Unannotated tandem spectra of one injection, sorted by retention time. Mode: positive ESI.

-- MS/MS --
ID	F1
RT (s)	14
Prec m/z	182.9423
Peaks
177.9794, 1
177.9565, 5
159.9692, 42
155.9748, 7
154.9906, 1
149.9848, 1
148.9774, 2
141.9587, 16
136.9534, 1
132.9588, 3
131.9743, 72
115.9793, 1
114.9482, 1
113.9637, 100
108.9584, 2
102.9482, 1
97.9690, 3
90.9480, 9
72.9377, 17
56.9430, 8

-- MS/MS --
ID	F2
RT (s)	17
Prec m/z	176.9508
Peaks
147.0047, 11
146.0069, 9
137.9993, 3
137.0016, 3
126.0083, 8
125.0105, 15
117.9992, 1
117.0029, 46
116.0052, 100
108.9949, 3
107.9977, 7
106.9999, 12
97.9943, 2
95.0091, 4
87.0017, 1
86.0039, 6
76.9984, 2
56.9654, 1

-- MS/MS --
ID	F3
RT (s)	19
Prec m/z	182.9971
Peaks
168.9612, 4
167.9647, 5
166.9663, 57
165.9584, 4
165.0027, 3
152.9955, 10
152.9408, 3
150.9512, 2
150.9350, 6
149.9539, 8
148.9557, 32
145.9829, 38
144.9878, 6
143.9901, 100
136.9777, 10
135.0009, 7
134.9303, 2
132.9244, 10
124.9865, 4
123.9908, 6
122.9937, 91
115.9812, 44
114.9861, 2
114.9137, 2
113.9884, 28
106.9759, 2
104.9825, 4
102.9992, 3
97.9707, 1
88.9528, 1
80.0250, 2
79.0217, 94
70.9424, 1
62.9905, 2
62.0192, 42
61.0114, 4

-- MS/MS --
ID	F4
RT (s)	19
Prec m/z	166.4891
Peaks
154.9928, 1
153.9594, 3
152.9947, 2
152.9666, 8
152.9476, 2
152.9312, 2
150.9711, 17
150.9513, 17
148.9557, 31
145.9858, 7
144.9878, 11
143.9901, 24
134.9561, 8
134.9198, 4
132.9608, 19
132.9244, 3
124.9897, 12
123.9914, 16
122.9936, 14
115.9837, 3
114.9860, 6
113.9884, 5
90.9482, 2
88.9525, 2
88.0760, 6
81.0175, 4
80.0251, 2
79.0216, 55
78.0139, 100
72.9377, 1
70.9423, 2
64.0149, 3
63.9984, 1
62.9906, 56
62.0192, 19
61.0113, 22

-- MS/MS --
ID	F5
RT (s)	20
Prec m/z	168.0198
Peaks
154.9620, 2
153.9933, 3
153.9669, 1
152.9666, 26
152.9477, 4
152.9301, 1
151.9522, 2
150.9510, 43
145.9857, 9
144.9878, 27
138.0181, 12
136.9516, 3
135.9567, 2
134.9561, 35
134.9198, 5
131.0071, 2
124.9894, 3
123.9914, 19
116.9088, 1
114.9860, 5
108.0165, 15
105.9807, 1
90.9479, 3
89.9402, 2
81.0175, 2
80.0097, 7
79.0216, 36
78.0139, 100
72.9376, 3
71.9298, 1
64.9864, 4
63.9984, 2
63.9940, 1
62.9906, 61
62.0192, 8
61.0113, 20

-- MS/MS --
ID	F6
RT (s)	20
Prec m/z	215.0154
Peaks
146.0069, 59
137.0016, 18
125.0105, 19
116.0052, 100
107.0000, 13
97.9942, 3
95.0090, 2
86.0039, 4

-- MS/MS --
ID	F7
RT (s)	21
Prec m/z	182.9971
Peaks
168.9613, 4
167.9647, 5
166.9663, 52
165.9582, 4
165.0032, 3
152.9955, 10
152.9417, 3
150.9508, 2
150.9349, 7
149.9541, 7
148.9558, 26
145.9830, 35
144.9879, 5
143.9902, 100
136.9777, 8
135.0012, 5
134.9199, 1
133.9227, 1
132.9244, 9
127.0156, 2
124.9860, 3
123.9912, 7
122.9937, 90
115.9812, 37
113.9884, 27
106.9756, 3
104.9829, 4
102.9992, 3
98.9842, 3
88.9526, 1
80.0252, 1
79.0217, 91
70.9424, 1
63.9984, 2
62.0192, 38
61.0114, 6

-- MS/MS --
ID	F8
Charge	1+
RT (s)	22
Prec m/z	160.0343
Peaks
144.9878, 2
123.9914, 2
118.0016, 1
82.0208, 67
81.0175, 100
80.0251, 67
80.0210, 22
79.0217, 76
65.9942, 5
63.9984, 4
63.0072, 2
61.0113, 1

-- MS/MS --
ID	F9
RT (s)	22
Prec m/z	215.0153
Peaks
168.9617, 2
152.9474, 1
150.9508, 2
148.9716, 1
146.0070, 74
137.0016, 22
125.0105, 21
116.0052, 100
108.9944, 1
107.0000, 13
97.9949, 3
95.0091, 2
86.0039, 3
79.0217, 2
76.9986, 1
61.0112, 1

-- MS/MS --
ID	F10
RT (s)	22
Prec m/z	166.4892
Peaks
153.9593, 4
152.9666, 8
152.9473, 2
152.9304, 2
150.9712, 17
150.9512, 19
148.9558, 25
145.9855, 7
144.9878, 11
143.9902, 20
137.9767, 2
134.9561, 11
134.9197, 4
132.9607, 18
132.9246, 2
124.9897, 14
123.9914, 19
122.9937, 11
115.9838, 4
114.9861, 6
113.9886, 4
90.9481, 2
89.0713, 5
88.9527, 2
88.0762, 8
81.0175, 6
80.0250, 2
79.0217, 55
78.0139, 100
72.9377, 2
70.9424, 2
64.0150, 2
63.9983, 2
62.9906, 57
62.0192, 21
61.0114, 21

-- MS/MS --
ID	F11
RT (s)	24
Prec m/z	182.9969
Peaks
168.9619, 3
167.9653, 5
166.9663, 57
165.9585, 5
165.0031, 3
155.0467, 2
152.9955, 10
152.9417, 2
150.9352, 5
149.9543, 6
148.9557, 27
145.9830, 32
144.9879, 6
143.9902, 100
136.9782, 9
135.0010, 4
134.9301, 2
132.9245, 9
127.0155, 4
124.9866, 3
123.9918, 3
122.9937, 88
116.0053, 2
115.9812, 37
114.9858, 2
113.9885, 29
106.9762, 3
105.0371, 3
104.9834, 3
102.9991, 5
98.9843, 12
79.0217, 85
70.9426, 2
62.9906, 2
62.0192, 36
61.0113, 5

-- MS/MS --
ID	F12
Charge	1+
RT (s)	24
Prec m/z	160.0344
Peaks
82.0207, 67
81.0175, 100
80.0251, 65
80.0210, 21
79.0217, 74
65.9942, 4
63.9984, 3
63.0072, 2
62.0147, 1
61.0113, 1

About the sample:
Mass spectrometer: LTQ Orbitrap
Study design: A library of pure natural compounds isolated from plants by a company, run as standards for MS/MS spectral reference. No biological comparison is designed.
Preparation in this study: Pure compounds analysed on an LTQ Orbitrap in positive ionisation mode.
Material: pure plant-derived natural compound
Run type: standard
Method: LTQ Orbitrap, positive mode
Data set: MSMS-Chooser-[PF021361-STds]
